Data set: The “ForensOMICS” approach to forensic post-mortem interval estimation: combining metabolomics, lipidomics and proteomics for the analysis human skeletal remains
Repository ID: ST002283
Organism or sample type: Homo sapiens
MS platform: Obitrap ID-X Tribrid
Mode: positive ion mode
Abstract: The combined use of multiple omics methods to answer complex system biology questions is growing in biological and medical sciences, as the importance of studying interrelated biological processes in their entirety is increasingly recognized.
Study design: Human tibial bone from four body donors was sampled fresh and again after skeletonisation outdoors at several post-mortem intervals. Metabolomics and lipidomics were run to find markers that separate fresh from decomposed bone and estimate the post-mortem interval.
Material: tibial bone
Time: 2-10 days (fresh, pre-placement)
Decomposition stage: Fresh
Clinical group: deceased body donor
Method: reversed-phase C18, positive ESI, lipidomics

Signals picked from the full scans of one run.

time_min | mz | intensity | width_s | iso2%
12.65 | 629.5044 | 3.2e5 | 8 | -
12.65 | 593.0899 | 3.2e5 | 7 | -
12.65 | 837.0917 | 3.1e5 | 3 | -
12.65 | 881.1163 | 3.1e5 | 3 | -
12.65 | 563.5053 | 3.0e5 | 3 | -
12.65 | 673.5306 | 2.8e5 | 6 | -
12.65 | 642.1142 | 2.8e5 | 3 | -
12.65 | 746.5283 | 2.7e5 | 5 | -
12.66 | 841.7272 | 1.8e6 | 5 | 13
12.66 | 857.6012 | 1.2e6 | 9 | -
12.66 | 883.7171 | 7.2e5 | 6 | 27
12.66 | 624.4574 | 6.4e5 | 14 | -
12.66 | 1081.8032 | 6.2e5 | 3 | -
12.66 | 408.3701 | 6.0e5 | 18 | -
12.66 | 832.6376 | 5.1e5 | 5 | -
12.66 | 912.8758 | 5.0e5 | 5 | -
12.66 | 580.4310 | 4.7e5 | 6 | -
12.66 | 857.6996 | 4.0e5 | 5 | -
12.66 | 815.0804 | 4.0e5 | 3 | -
12.66 | 539.0512 | 3.8e5 | 6 | -
12.66 | 958.7935 | 3.8e5 | 6 | -
12.66 | 864.6290 | 3.6e5 | 4 | -
12.66 | 922.6684 | 3.5e5 | 6 | -
12.66 | 534.0541 | 3.4e5 | 12 | -
12.66 | 967.6663 | 3.2e5 | 5 | -
12.66 | 933.8616 | 3.2e5 | 5 | -
12.66 | 735.0250 | 3.0e5 | 5 | -
12.66 | 453.3999 | 2.8e5 | 10 | -
12.66 | 554.4278 | 2.7e5 | 7 | -
12.69 | 832.7770 | 1.4e6 | 7 | -
12.69 | 549.4174 | 1.3e6 | 22 | -
12.69 | 510.4016 | 3.1e5 | 11 | -
12.69 | 754.7299 | 3.0e5 | 4 | -
12.70 | 510.4378 | 3.2e5 | 8 | -
12.71 | 807.7649 | 7.9e5 | 8 | -
12.71 | 909.7320 | 5.5e5 | 5 | -
12.72 | 919.7740 | 4.7e5 | 6 | -
12.72 | 553.7268 | 3.4e5 | 11 | -
12.73 | 505.3916 | 5.9e5 | 19 | -
12.74 | 563.4046 | 4.3e5 | 19 | -
